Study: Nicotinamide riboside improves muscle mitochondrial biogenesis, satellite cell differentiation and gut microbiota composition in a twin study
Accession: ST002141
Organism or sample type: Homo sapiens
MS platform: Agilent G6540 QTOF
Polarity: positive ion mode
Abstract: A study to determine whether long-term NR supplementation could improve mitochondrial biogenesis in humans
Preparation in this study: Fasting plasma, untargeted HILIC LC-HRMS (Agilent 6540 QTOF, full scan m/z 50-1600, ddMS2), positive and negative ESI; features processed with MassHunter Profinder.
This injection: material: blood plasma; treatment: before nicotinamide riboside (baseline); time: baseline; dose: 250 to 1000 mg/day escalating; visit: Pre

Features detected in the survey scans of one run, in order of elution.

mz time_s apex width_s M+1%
299.141 73 5.3e2 4 -
733.556 73 4.4e2 8 -
325.203 73 4.2e2 4 -
566.321 73 1.2e3 4 38
128.107 73 1.2e3 4 -
402.284 73 8.4e2 4 -
618.480 73 7.3e2 4 -
398.373 73 6.8e2 17 -
109.076 73 6.5e2 6 -
679.509 73 5.2e2 28 -
213.141 73 5.0e2 12 -
154.049 73 5.0e2 4 -
199.180 73 4.1e2 4 -
595.349 74 2.3e3 5 46
1067.704 74 2.1e3 4 62
288.290 74 1.8e3 29 -
105.954 74 1.5e3 16 -
1003.708 74 1.4e3 3 47
562.326 74 1.4e3 4 46
593.333 74 1.1e3 4 -
617.465 74 9.7e2 4 -
199.130 74 8.9e2 14 -
732.343 74 6.6e2 3 -
1070.713 74 6.2e2 2 -
193.142 74 5.0e2 15 -
364.308 74 4.7e2 7 -
262.253 74 4.5e2 12 -
584.310 74 4.2e2 7 -
614.265 74 3.9e2 4 -
560.309 74 1.6e3 4 30
1001.691 74 1.4e3 3 41
428.337 74 1.0e3 17 -
721.583 74 7.0e2 6 -
185.164 74 5.8e2 5 -
346.138 74 5.2e2 6 -
623.286 74 5.1e2 4 -
611.243 75 8.8e2 4 -
504.344 75 6.9e2 4 -
181.169 75 6.0e2 9 -
243.206 75 5.3e2 5 -
319.284 75 4.6e2 15 -
537.535 76 1.1e3 16 -
502.328 76 1.1e3 7 48
578.418 76 7.6e2 4 -
300.202 76 5.1e2 9 -
123.055 76 4.8e2 9 -
290.285 76 4.3e2 15 -
609.229 76 8.3e2 3 -
585.373 76 8.3e2 4 -
999.676 76 7.1e2 4 55
601.266 76 6.7e2 6 -
257.225 76 5.2e2 4 -
665.462 76 5.1e2 4 -
156.113 76 4.5e2 11 -
484.406 76 4.3e2 9 -
208.168 76 4.3e2 7 -
600.398 76 3.9e2 2 -
717.555 77 2.0e3 5 43
558.295 77 1.6e3 4 -
719.568 77 1.5e3 7 45
566.453 77 1.3e3 5 49
598.385 77 1.1e3 4 -
466.323 77 1.0e3 4 -
591.452 77 1.0e3 5 -
226.180 77 9.6e2 30 -
428.383 77 6.9e2 9 -
229.200 77 6.5e2 9 -
147.077 77 5.7e2 4 -
198.159 77 5.1e2 4 -
440.383 77 5.0e2 17 -
115.086 77 4.5e2 2 -
710.207 77 4.2e2 16 -
128.082 77 1.4e3 4 -
590.453 77 1.4e3 4 -
276.196 77 1.3e3 12 -
271.166 77 1.1e3 3 -
152.071 77 8.4e2 3 -
229.197 77 7.5e2 7 -
975.679 77 5.8e2 3 62
762.586 77 4.4e2 11 -
1013.655 78 1.7e3 3 69
595.259 78 9.6e2 4 52
574.317 78 6.3e2 3 -
1044.584 78 5.3e2 2 -
532.438 78 5.1e2 14 -
606.294 79 1.1e3 3 39
487.221 79 7.3e2 4 -
196.144 79 4.6e2 7 -
1253.891 79 4.4e2 2 88
1277.904 79 4.3e2 4 -
590.321 79 1.7e3 4 49
1135.673 79 1.3e3 2 78
1061.656 79 1.0e3 3 72
378.323 79 7.3e2 12 -
242.222 79 7.1e2 4 -
351.330 79 5.4e2 10 -
692.543 79 4.5e2 2 -
768.586 79 4.4e2 16 -
167.093 80 1.8e3 3 -
1037.658 80 1.4e3 5 65
582.296 80 1.2e3 2 -
562.422 80 7.0e2 4 -
691.536 80 6.0e2 8 -
283.175 80 4.9e2 10 -
584.303 80 4.8e2 4 -
89.059 80 4.0e2 4 -
516.303 80 3.9e2 2 -
292.159 81 2.3e3 4 -
562.328 81 1.4e3 5 -
590.383 81 7.8e2 4 -
644.494 81 7.7e2 43 -
131.162 81 5.1e2 15 -
1105.658 81 4.0e2 2 -
289.293 81 3.9e2 11 -
175.988 81 8.7e2 4 -
1120.619 81 4.8e2 4 -
172.120 82 1.9e3 4 -
506.360 82 1.5e3 5 35
527.434 82 1.3e3 50 33
152.022 82 6.7e2 4 -
72.044 82 5.5e2 4 -
302.196 82 2.1e3 4 -
1590.054 82 9.3e2 3 140
534.352 82 5.4e2 3 -
1098.634 82 4.9e2 3 -
504.345 83 2.2e3 4 31
672.290 83 1.5e3 4 -
1567.069 83 1.3e3 3 82
562.323 83 1.2e3 6 -
1085.656 83 1.2e3 7 46
1587.033 83 6.4e2 4 89
528.339 83 4.5e2 4 -
195.146 83 3.8e2 3 -
560.311 84 2.4e3 3 -
396.162 84 2.2e3 2 -
151.061 84 1.0e3 2 -
283.104 84 9.3e2 2 -
1565.052 84 7.8e2 3 105
621.270 84 6.3e2 3 -
777.518 84 5.7e2 3 -
168.123 84 5.4e2 10 -
1096.618 84 4.8e2 2 -
217.015 84 1.5e3 7 -
1053.689 84 8.8e2 3 -
1055.701 84 6.2e2 3 -
512.409 85 1.6e3 4 -
987.641 85 1.6e3 3 50
682.328 85 1.4e3 4 43
330.229 85 1.1e3 4 -
271.165 85 1.1e3 4 -
583.253 85 8.5e2 2 -
534.389 85 7.4e2 3 -
584.266 85 7.3e2 2 -
1563.032 85 7.0e2 2 -
532.336 85 6.0e2 3 -
1558.998 85 1.1e3 2 83
526.866 85 7.5e2 4 -
1301.892 85 4.1e2 5 66
1092.587 85 4.1e2 5 -
1540.032 85 3.9e2 2 -
1535.004 86 2.4e3 3 88
1028.694 86 1.3e3 3 -
963.642 86 1.1e3 3 72
578.392 86 9.7e2 3 -
1054.630 86 9.4e2 3 81
1082.607 86 8.1e2 4 -
257.113 86 7.7e2 3 -
1053.630 86 6.6e2 4 -
795.463 86 4.4e2 2 -
166.063 87 2.2e3 5 -
1030.128 87 1.2e3 4 74
497.202 87 8.9e2 6 -
162.127 87 8.4e2 4 -
1532.987 87 8.0e2 2 78
1068.580 87 7.4e2 3 63
782.962 87 5.6e2 4 126
1278.294 87 4.8e2 2 -
454.372 87 4.0e2 10 -
554.393 87 2.3e3 4 33
142.086 87 1.7e3 6 -
1277.903 87 5.9e2 6 88
283.236 87 5.9e2 6 -
1253.901 87 5.4e2 4 84
670.326 87 4.6e2 3 -
258.111 88 2.1e3 6 -
313.274 88 1.8e3 4 -
1508.981 88 1.0e3 4 90
104.107 88 9.0e2 7 -
1031.633 88 8.6e2 2 -
811.605 88 5.3e2 12 -
1044.582 88 1.3e3 5 65
1019.133 88 1.2e3 3 -
770.465 88 1.0e3 2 95
1484.990 88 7.6e2 2 -
318.227 88 5.8e2 4 -
595.255 89 1.9e3 6 35
1011.639 89 1.4e3 4 62
208.133 89 8.8e2 5 -
285.298 89 5.9e2 5 -
351.332 89 5.7e2 6 -
1035.641 89 3.9e2 4 -
515.413 89 3.9e2 13 -
987.638 90 1.9e3 4 80
1001.661 90 1.0e3 3 51
585.224 90 8.5e2 3 -
507.360 90 6.9e2 4 -
208.135 90 6.1e2 6 -
768.540 90 5.0e2 4 -
672.527 90 4.8e2 31 -
975.646 90 1.3e3 4 -
506.360 90 1.1e3 5 -
532.285 90 7.7e2 6 -
834.595 90 7.0e2 5 56
195.148 90 5.4e2 23 -
540.307 90 5.2e2 6 46
251.156 90 4.5e2 7 -
492.308 91 2.1e3 6 -
640.317 91 1.4e3 4 31
586.275 91 6.8e2 8 -
378.330 91 5.2e2 8 -
1206.430 91 4.9e2 3 -
203.065 91 4.8e2 6 -
214.180 91 4.3e2 7 -
504.306 92 1.2e3 5 -
480.309 92 1.1e3 5 -
282.281 92 1.1e3 7 -
574.317 92 7.2e2 8 -
220.134 92 6.7e2 4 -
632.182 92 6.1e2 2 -
713.101 92 5.4e2 5 -
186.123 92 4.8e2 3 -
262.253 92 4.5e2 9 -
788.608 92 4.5e2 9 -
630.184 92 4.1e2 7 -
468.389 92 2.4e3 50 35
273.085 92 1.7e3 3 -
399.162 92 9.5e2 2 -
351.265 92 7.3e2 6 -
242.222 92 7.0e2 8 -
659.512 92 6.9e2 11 -
565.566 92 6.2e2 13 -
584.263 92 4.1e2 4 -
283.174 92 4.0e2 13 -
528.434 92 3.9e2 7 -
159.027 93 1.6e3 4 -
336.317 93 1.1e3 6 -
175.002 93 6.4e2 2 -
440.383 93 6.0e2 10 -
300.203 93 5.2e2 9 -
199.180 93 5.0e2 17 -
709.098 93 4.1e2 2 -
194.118 93 2.2e3 20 -
339.345 93 1.7e3 8 -
377.326 93 1.3e3 21 -
202.053 93 6.5e2 3 -
809.586 93 5.3e2 16 -
815.013 93 5.0e2 4 -
811.005 93 3.8e2 5 -
963.642 94 2.3e3 4 57
380.337 94 2.2e3 109 -
935.610 94 1.4e3 3 -
247.145 94 1.0e3 4 -
146.026 94 5.5e2 4 -
382.139 94 5.2e2 2 -
483.408 95 1.6e3 20 -
506.264 95 1.1e3 4 -
168.121 95 9.3e2 5 -
283.130 95 7.8e2 4 -
312.160 95 7.3e2 6 -
266.111 95 6.8e2 3 -
119.089 95 5.7e2 7 -
269.150 95 4.9e2 6 -
683.071 95 4.7e2 4 -
732.546 95 4.3e2 35 -
111.091 95 4.1e2 10 -
256.264 95 4.0e2 2 -
347.232 95 4.0e2 3 -
364.341 95 1.6e3 51 41
148.112 95 7.9e2 3 -
584.473 96 1.4e3 123 33
464.283 96 9.3e2 4 -
299.139 96 5.4e2 9 -
286.201 96 5.0e2 9 -
362.762 96 4.5e2 7 -
710.206 96 4.0e2 31 -
780.551 96 7.7e2 15 -
507.268 96 4.2e2 4 -
813.003 96 3.7e2 7 -
301.187 97 1.2e3 5 -
466.292 97 1.1e3 4 -
540.366 97 8.6e2 6 -
370.206 97 6.5e2 3 -
279.132 98 1.9e3 4 26
452.311 98 6.4e2 3 -
110.059 98 5.4e2 7 -
292.154 98 2.2e3 4 -
270.132 98 8.1e2 4 -
480.311 98 6.2e2 4 -
454.332 98 5.6e2 5 -
746.561 98 4.8e2 12 -
585.228 98 4.0e2 5 -
133.077 98 4.0e2 12 -
371.169 99 5.3e2 4 -
675.545 99 3.8e2 4 -
59.072 99 7.2e2 2 -
172.097 99 4.8e2 15 -
386.121 99 4.6e2 5 -
572.463 99 4.4e2 9 -
208.169 99 3.8e2 15 -
312.157 100 6.0e2 22 -
488.308 100 5.0e2 4 -
466.329 101 2.4e3 4 28
199.127 101 7.4e2 8 -
513.416 101 7.0e2 13 -
359.125 101 6.1e2 7 -
282.278 101 5.9e2 6 -
136.050 101 4.7e2 24 -
214.180 101 4.6e2 5 -
197.128 101 4.5e2 15 -
354.339 101 4.3e2 13 -
777.694 102 1.1e3 3 -
145.984 102 6.5e2 6 -
428.382 102 5.5e2 10 -
79.990 102 4.1e2 4 -
302.196 103 2.3e3 4 -
464.313 103 2.1e3 4 -
541.450 103 7.6e2 19 -
486.298 103 4.9e2 6 -
163.042 103 4.0e2 3 -
267.132 103 1.2e3 3 -
226.178 103 7.3e2 5 -
702.542 103 6.7e2 9 -
132.066 103 6.4e2 4 -
154.072 103 5.8e2 4 -
213.196 103 5.3e2 13 -
319.284 103 5.2e2 16 -
485.357 104 1.5e3 4 -
130.098 104 9.2e2 4 -
440.279 104 6.9e2 4 -
277.198 104 5.1e2 5 -
234.222 104 4.8e2 10 -
515.410 104 4.6e2 14 -
548.274 104 1.6e3 4 -
210.161 104 9.2e2 10 -
346.224 104 9.1e2 4 -
497.422 104 8.2e2 11 -
185.165 104 5.2e2 6 -
289.293 104 4.3e2 9 -
645.497 104 3.8e2 10 -
244.191 105 1.3e3 35 -
524.276 105 1.2e3 4 -
528.309 105 7.6e2 5 -
347.315 105 6.9e2 6 -
139.050 105 5.2e2 13 -
147.982 105 4.0e2 15 -
532.437 105 3.8e2 4 -
162.127 106 6.0e2 8 -
160.076 106 1.9e3 3 -
628.500 106 7.0e2 6 -
707.491 106 6.6e2 26 -
211.146 106 4.6e2 6 -
257.221 106 4.3e2 18 -
206.190 106 4.2e2 9 -
89.060 106 3.8e2 15 -
177.103 107 1.9e3 3 -
534.313 107 6.2e2 7 -
462.262 107 5.6e2 6 -
283.175 107 4.4e2 5 -
234.219 107 4.3e2 4 -
398.371 107 4.1e2 12 -
392.288 107 3.9e2 5 -
482.325 107 2.1e3 4 -
333.298 107 6.5e2 12 -
538.538 107 5.5e2 34 -
708.496 107 5.3e2 9 -
665.459 107 3.9e2 15 -
460.280 108 9.6e2 5 -
679.512 108 4.9e2 10 -
480.308 109 1.7e3 5 40
299.137 109 6.7e2 4 -
142.097 109 4.3e2 7 -
226.179 109 8.5e2 5 -
391.285 110 6.6e2 30 -
378.323 110 6.5e2 4 -
226.082 110 2.4e3 4 -
116.107 110 8.0e2 6 -
127.122 110 6.5e2 4 -
112.050 110 5.0e2 2 -
257.224 111 5.7e2 7 -
358.093 111 5.4e2 40 -
500.276 112 1.5e3 7 26
336.318 112 1.5e3 16 -
133.061 112 7.9e2 2 -
325.200 112 6.0e2 14 -
266.109 112 6.0e2 4 -
186.076 112 5.0e2 7 -
180.087 112 9.6e2 4 -
365.345 112 4.9e2 15 -
212.174 112 4.0e2 5 -
260.070 113 1.5e3 3 -
